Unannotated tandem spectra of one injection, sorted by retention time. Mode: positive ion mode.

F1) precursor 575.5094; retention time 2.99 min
major, > 20 % | 130.039,167.069,193.082,213.042,221.079,227.132,241.086,273.040,286.061,294.181,457.526,485.960,495.480,528.501

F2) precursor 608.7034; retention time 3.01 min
major, > 20 % | 83.981,133.084,177.107,270.839,401.162,459.264,476.005,509.032,510.074,558.233,584.982,590.843,591.354,592.364

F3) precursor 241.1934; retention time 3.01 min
major, > 20 % | 104.056,109.106,119.089,121.099,160.064,166.995,168.978,180.112,181.075,193.994,197.041,205.127,207.961,239.116

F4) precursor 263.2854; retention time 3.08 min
major, > 20 % | 107.087,125.059,125.096,143.137,171.100,172.104,189.112,209.044,209.155,227.126,227.163,245.137,246.142,261.128

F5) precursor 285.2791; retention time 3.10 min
major, > 20 % | 131.003,135.037,174.156,180.914,191.186,198.047,239.153,240.762,241.074,249.221,281.032,281.185,283.110,283.155

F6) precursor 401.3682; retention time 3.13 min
major, > 20 % | 128.059,203.080,209.081,218.086,219.105,247.073,247.109,250.098,320.092,356.113,369.133,371.149,383.147,399.319

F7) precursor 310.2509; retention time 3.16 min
major, > 20 % | 97.993,131.001,147.051,163.109,183.080,206.057,211.074,225.154,250.151,251.847,253.145,265.151,293.216,308.173

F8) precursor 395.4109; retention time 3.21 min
major, > 20 % | 150.065,209.116,221.138,226.802,239.138,257.100,267.105,293.173,300.998,336.093,358.121,379.837,388.196,393.194

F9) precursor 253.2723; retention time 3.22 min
major, > 20 % | 97.026,100.078,115.966,194.121,206.091,212.977,215.056,215.090,218.998,227.054,239.174,251.115,251.162
minor, ≤ 20 % | 251.288

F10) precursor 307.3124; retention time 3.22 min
major, > 20 % | 151.007,176.060,181.058,199.073,204.839,262.037,262.714,267.079,268.088,271.133,273.191,289.131,304.883,305.136

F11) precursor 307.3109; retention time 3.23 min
major, > 20 % | 75.032,91.075,135.009,139.034,144.956,181.045,194.032,211.209,215.137,220.789,238.028,261.071,291.086,305.160

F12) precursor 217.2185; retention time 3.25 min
major, > 20 % | 105.999,135.092,148.019,158.960,172.054,180.951,215.087

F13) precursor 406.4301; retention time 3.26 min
major, > 20 % | 177.112,198.033,215.987,277.095,285.145,342.164,353.235,373.160,389.369,395.228,395.718,403.708,403.740,404.732

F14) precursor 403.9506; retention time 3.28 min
major, > 20 % | 152.984,177.114,218.101,301.098,326.064,326.999,328.761,341.234,351.999,367.204,384.227,385.750,395.223,396.221

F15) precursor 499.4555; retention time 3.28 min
major, > 20 % | 127.110,130.034,235.963,272.136,277.729,299.143,350.838,390.060,408.146,415.483,433.210,462.141,496.206,496.689

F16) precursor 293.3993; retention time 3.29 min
major, > 20 % | 100.885,117.067,142.129,160.133,206.817,209.092,233.150,247.070,250.135,254.957,265.102,280.108,291.122,291.156

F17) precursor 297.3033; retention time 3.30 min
major, > 20 % | 107.050,107.083,133.070,153.090,169.161,176.057,181.024,219.057,251.099,262.266,268.127,281.145
minor, ≤ 20 % | 131.085,278.107

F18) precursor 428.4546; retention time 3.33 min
major, > 20 % | 155.051,188.101,219.098,278.960,315.933,325.141,373.088,376.146,389.208,417.237,417.743,425.748,426.251,426.752

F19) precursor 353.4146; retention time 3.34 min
major, > 20 % | 95.089,105.067,199.113,205.084,218.163,243.070,281.081,313.173,320.074,348.197,351.014,351.177,351.207,351.286

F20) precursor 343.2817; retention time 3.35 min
major, > 20 % | 131.082,133.061,159.980,163.072,181.049,209.121,239.131,295.131,306.988,307.149,325.090,337.129,340.759,341.145

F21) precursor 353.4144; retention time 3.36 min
major, > 20 % | 185.075,187.108,207.069,208.882,257.173,265.971,267.251,287.158,302.978,317.728,321.153,351.173,351.210,351.217

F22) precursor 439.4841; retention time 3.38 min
major, > 20 % | 133.086,166.090,206.002,221.138,233.077,267.130,295.684,309.230,382.734,407.249,428.270,437.230,437.266,437.693

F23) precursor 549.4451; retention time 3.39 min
major, > 20 % | 124.080,129.103,163.938,181.053,220.130,225.070,253.095,304.126,349.122,397.096,424.153,498.166,506.044,527.013

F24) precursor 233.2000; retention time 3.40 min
major, > 20 % | 106.033,143.949,158.096,158.958,171.118,182.168,188.037,205.155,217.082
minor, ≤ 20 % | 193.946

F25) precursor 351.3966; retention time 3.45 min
major, > 20 % | 124.868,177.054,190.045,193.105,194.948,227.221,250.031,261.962,266.900,269.193,281.181,286.006,335.217,349.188

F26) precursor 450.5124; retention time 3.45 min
major, > 20 % | 102.066,133.083,134.084,137.035,219.072,245.088,287.168,317.136,388.776,399.131,411.137,413.137,419.255,432.236

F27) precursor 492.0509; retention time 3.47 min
major, > 20 % | 141.108,199.126,312.198,388.651,396.108,398.984,422.406,431.980,466.235,473.308,480.796,481.308,483.275,483.779

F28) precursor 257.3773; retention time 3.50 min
major, > 20 % | 91.068,147.079,171.071,172.077,174.992,198.109,211.134,215.143,215.228,218.163,238.141,239.156,248.000,255.202

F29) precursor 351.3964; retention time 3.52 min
major, > 20 % | 92.873,130.934,213.250,223.054,235.076,235.097,251.118,252.197,277.112,279.130,332.197,336.307,349.199,349.840

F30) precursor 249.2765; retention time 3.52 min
major, > 20 % | 159.013,167.061,172.843,176.081,178.061,193.019,205.072,210.038

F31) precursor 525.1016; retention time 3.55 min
major, > 20 % | 223.164,232.135,254.142,257.074,296.095,320.187,321.181,343.107,372.235,379.072,415.170,426.181,441.143,516.845

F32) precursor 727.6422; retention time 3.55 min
major, > 20 % | 107.085,131.082,164.078,221.079,338.036,363.093,387.224,399.119,446.092,482.180,531.169,538.167,595.179,725.233

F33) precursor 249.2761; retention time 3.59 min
major, > 20 % | 115.033,144.183,167.957,189.018,197.054,213.160,215.137,215.160,229.274,232.076
minor, ≤ 20 % | 143.020

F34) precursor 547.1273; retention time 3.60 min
major, > 20 % | 183.142,247.126,276.162,320.191,375.193,386.218,403.116,443.130,491.659,505.293,516.171,524.823,526.977,545.199

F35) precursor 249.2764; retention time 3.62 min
major, > 20 % | 128.895,191.103,211.024,234.084
minor, ≤ 20 % | 236.254

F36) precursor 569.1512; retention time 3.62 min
major, > 20 % | 167.079,221.136,251.118,261.132,275.145,298.163,319.202,338.706,447.241,489.078,502.836,552.193,561.344,567.217

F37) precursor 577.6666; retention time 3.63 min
major, > 20 % | 149.062,191.084,291.990,370.153,411.186,500.568,513.034,520.089,535.144,545.299,557.325,568.867,569.346,571.314

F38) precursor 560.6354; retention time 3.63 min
major, > 20 % | 177.107,221.141,264.066,265.164,266.036,287.182,309.198,318.722,329.129,336.176,405.128,519.243,522.160,545.146

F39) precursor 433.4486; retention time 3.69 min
major, > 20 % | 107.049,153.068,199.073,223.122,243.101,253.143,283.171,307.172,308.168,349.184,361.178,379.188,394.087,431.237

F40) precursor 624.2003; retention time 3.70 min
major, > 20 % | 135.178,153.100,177.109,188.111,190.968,312.026,393.214,507.102,586.193,604.379,612.873,621.401,621.934,622.418

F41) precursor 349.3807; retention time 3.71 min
major, > 20 % | 146.864,157.017,157.908,186.051,189.048,189.996,192.039,213.994,237.141,296.718,297.181,309.945,326.707,333.213

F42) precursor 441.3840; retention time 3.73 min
major, > 20 % | 133.086,151.041,166.091,177.111,199.126,210.115,229.055,232.127,285.202,350.167,354.665,362.275,391.255,439.229

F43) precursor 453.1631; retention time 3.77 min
major, > 20 % | 133.084,155.093,177.111,199.125,207.782,210.122,221.137,235.789,249.088,285.035,317.696,368.967,439.923,451.260

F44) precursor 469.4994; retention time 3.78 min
major, > 20 % | 199.122,206.774,210.112,241.079,243.152,254.138,265.167,276.147,409.122,436.250,461.921,462.257,467.254,467.938

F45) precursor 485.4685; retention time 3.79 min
major, > 20 % | 483.930
minor, ≤ 20 % | 137.063,205.018,207.103,231.095,252.083,268.883,287.148,359.217,391.378,435.315,477.264,483.153,483.719

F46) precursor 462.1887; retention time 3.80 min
major, > 20 % | 95.083,102.069,133.083,146.091,155.099,177.111,199.124,210.118,221.136,243.149,279.826,287.183,323.861,424.925

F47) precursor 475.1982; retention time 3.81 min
major, > 20 % | 122.065,155.091,177.107,199.122,221.136,222.133,250.812,284.169,287.158,347.162,467.951,469.946,470.283,473.221

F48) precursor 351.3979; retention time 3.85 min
major, > 20 % | 111.018,115.044,127.072,179.042,187.982,207.100,207.232,217.091,219.130,245.022,269.023,341.240,349.163,349.203

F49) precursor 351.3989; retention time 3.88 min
major, > 20 % | 109.067,123.078,139.073,186.124,192.193,211.130,219.018,223.151,240.092,265.063,327.160,349.161,349.201,349.233

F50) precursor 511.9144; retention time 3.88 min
major, > 20 % | 155.096,177.107,221.137,232.123,258.153,259.155,265.160,276.152,288.184,344.231,499.148,505.983,509.268,509.308

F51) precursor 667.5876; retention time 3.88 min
major, > 20 % | 123.128,135.006,138.994,149.060,161.090,224.894,226.936,346.069,460.948,551.080,566.446,602.789,634.706,665.243

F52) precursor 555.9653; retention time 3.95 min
major, > 20 % | 124.080,133.095,177.120,199.126,200.223,221.135,265.157,295.680,317.203,523.347,549.977,550.217,550.992,553.985

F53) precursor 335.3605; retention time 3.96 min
major, > 20 % | 98.976,112.991,175.076,195.173,242.828,275.036,287.030,308.185,333.165,333.296
minor, ≤ 20 % | 333.253

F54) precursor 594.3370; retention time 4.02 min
major, > 20 % | 179.069,221.139,243.147,266.169,271.093,324.202,358.859,368.234,383.221,417.148,489.271,498.242,586.193,594.346

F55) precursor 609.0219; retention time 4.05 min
major, > 20 % | 131.069,133.088,221.138,353.102,356.173,370.134,383.092,415.985,437.198,565.013,601.339,607.221,607.312,609.030

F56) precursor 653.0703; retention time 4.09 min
major, > 20 % | 199.121,265.163,287.195,310.186,375.231,408.238,418.489,538.813,609.049,631.057,635.052,651.051,651.338,651.390

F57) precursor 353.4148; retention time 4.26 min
major, > 20 % | 135.002,145.073,153.090,227.056,261.109,263.185,267.160,273.059,296.005,307.089,334.088,335.213,349.914,351.221

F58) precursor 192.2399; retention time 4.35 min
major, > 20 % | 119.048,167.988,174.807
minor, ≤ 20 % | 101.035,190.119

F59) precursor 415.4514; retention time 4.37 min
major, > 20 % | 134.999,135.115,171.100,188.995,208.069,227.125,231.088,282.981,349.192,353.005,353.275,380.277,382.982,397.208

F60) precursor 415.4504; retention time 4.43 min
major, > 20 % | 137.058,139.108,145.066,163.075,195.882,218.109,260.001,267.074,348.114,369.214,386.127,387.207,399.316,400.255

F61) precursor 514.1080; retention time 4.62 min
major, > 20 % | 155.105,168.111,201.130,210.140,221.136,265.088,348.801,355.849,358.703,373.943,377.882,469.823,499.831,512.365

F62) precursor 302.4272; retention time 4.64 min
major, > 20 % | 123.035,241.004,266.245
minor, ≤ 20 % | 145.061,172.098,183.177,208.146,229.102,236.234,249.115,256.257,263.074,266.277,267.249

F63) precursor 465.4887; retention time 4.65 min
major, > 20 % | 177.056,204.070,225.144,229.210,265.007,284.127,349.165,357.969,391.242,420.799,447.415,449.809,450.303,463.268

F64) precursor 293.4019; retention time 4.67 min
major, > 20 % | 103.095,138.984,142.119,153.018,160.129,165.020,211.987,212.079,212.982,214.075,235.132,236.782,273.223,291.191

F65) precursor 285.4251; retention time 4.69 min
major, > 20 % | 105.025,109.071,128.992,145.812,169.083,196.917,219.098,225.237,240.235,244.991,247.238,265.144,283.146,283.276

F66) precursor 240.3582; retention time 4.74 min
major, > 20 % | 153.050,157.166,158.922,163.152,166.984,180.132,200.141,214.032,214.154,219.189,223.160,238.153
minor, ≤ 20 % | 87.006

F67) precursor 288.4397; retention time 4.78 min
major, > 20 % | 93.942,121.121,144.104,149.991,167.838,197.009,209.126,239.087,241.232,242.232,242.967,251.060,273.215,286.287

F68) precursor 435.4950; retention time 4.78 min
major, > 20 % | 203.096,240.896,275.163,295.201,297.108,341.070,366.143,369.968,385.220,398.312,415.266,425.223,432.206,433.250

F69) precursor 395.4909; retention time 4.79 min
major, > 20 % | 123.077,173.083,219.165,257.003,259.049,262.151,300.120,311.161,375.184,377.275,379.257,381.220,393.209,393.252

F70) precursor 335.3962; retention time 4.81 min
major, > 20 % | 145.042,154.088,199.055,200.856,222.094,224.023,245.084,253.994,291.126,291.204,294.118,301.220,333.146,333.210

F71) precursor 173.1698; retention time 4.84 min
major, > 20 % | 80.060,93.063,112.949,130.966,132.100,133.009,133.076,160.098,163.162,171.076

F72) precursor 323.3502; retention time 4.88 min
major, > 20 % | 132.102,133.076,228.978,230.166,252.946,266.204,267.268,269.787,282.914,283.256,285.280,286.288,306.677,307.224

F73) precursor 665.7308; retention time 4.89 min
major, > 20 % | 265.163,320.685,338.268,354.001,487.128,500.730,551.836,561.181,575.001,634.629,645.761,661.055,663.352,663.423

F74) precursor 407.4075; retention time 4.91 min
major, > 20 % | 163.119,171.115,171.136,229.144,257.964,269.803,311.231,324.183,336.953,338.272,347.228,371.225,398.709,405.222

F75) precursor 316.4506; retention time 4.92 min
major, > 20 % | 280.263,281.266,298.271
minor, ≤ 20 % | 156.842,197.185,247.742,250.250,251.262,258.127,278.242,282.266,284.990,289.100,310.144

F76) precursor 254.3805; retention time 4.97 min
major, > 20 % | 111.123,135.113,140.105,146.994,159.020,195.128,200.087,204.010,210.957,215.200,222.100,236.237,237.220,246.919

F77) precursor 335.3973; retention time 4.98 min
major, > 20 % | 139.155,165.122,195.134,227.055,228.139,269.091,273.990,274.161,280.240,294.244,296.970,301.193,333.131,333.212

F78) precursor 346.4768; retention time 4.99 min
major, > 20 % | 88.918,133.101,147.859,150.023,164.075,177.011,227.198,228.204,244.971,273.196,302.302,304.149,313.186
minor, ≤ 20 % | 80.074

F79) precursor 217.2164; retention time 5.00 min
major, > 20 % | 80.931,128.983,131.004,147.076,150.933,173.018,174.987,178.199,195.000,200.065,215.051,215.090,215.174,215.259

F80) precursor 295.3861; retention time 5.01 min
major, > 20 % | 95.048,99.054,141.160,158.957,160.135,161.135,185.830,213.162,239.242,254.978,270.176,277.137,293.197,293.244

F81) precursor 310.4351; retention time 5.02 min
major, > 20 % | 135.004,155.102,162.065,176.019,205.111,217.166,229.991,245.966,249.099,254.997,255.118,275.193,306.377,308.132

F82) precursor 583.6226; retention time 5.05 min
major, > 20 % | 323.115,364.211,365.207,370.121,378.029,381.146,392.731,399.256,412.958,449.252,471.865,569.161,580.354,581.286

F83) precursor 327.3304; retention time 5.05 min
major, > 20 % | 107.087,129.988,152.981,167.140,215.150,219.177,230.250,257.989,267.276,267.946,280.916,285.278,299.128,324.996

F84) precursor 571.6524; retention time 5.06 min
major, > 20 % | 96.972,225.042,252.168,258.946,296.861,342.862,417.377,459.226,471.347,480.842,491.309,507.341,552.326,565.743

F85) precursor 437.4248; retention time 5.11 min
major, > 20 % | 156.949,159.120,207.099,259.179,262.973,282.108,319.065,349.128,349.920,357.223,395.239,416.194,430.416,435.268

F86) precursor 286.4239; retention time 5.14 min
major, > 20 % | 268.262
minor, ≤ 20 % | 144.099,158.801,161.011,161.096,165.165,171.107,185.887,218.217,229.132,240.238,243.156,268.201,269.266

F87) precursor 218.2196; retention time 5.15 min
major, > 20 % | 174.988,188.142,200.935,209.120,216.141

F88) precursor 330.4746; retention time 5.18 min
major, > 20 % | 80.104,109.097,124.055,135.006,196.986,215.066,228.229,238.072,271.135,277.256,294.280,295.221,295.279,318.898

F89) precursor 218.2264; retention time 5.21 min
major, > 20 % | 128.985,179.988,186.104,191.014,202.065,216.147

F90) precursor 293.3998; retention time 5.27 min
major, > 20 % | 100.958,112.073,140.911,147.018,158.962,160.134,163.108,195.050,199.016,221.116,234.902,239.122,273.022,287.012

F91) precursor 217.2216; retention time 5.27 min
major, > 20 % | 117.090,165.813,193.926,198.116,214.116,215.124,215.171

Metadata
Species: Homo sapiens
Mass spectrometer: maXis
Study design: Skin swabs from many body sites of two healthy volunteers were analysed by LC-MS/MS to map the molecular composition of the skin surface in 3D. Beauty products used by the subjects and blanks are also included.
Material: skin swab
Clinical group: healthy
Extract: ethanol-water (1:1)
Method: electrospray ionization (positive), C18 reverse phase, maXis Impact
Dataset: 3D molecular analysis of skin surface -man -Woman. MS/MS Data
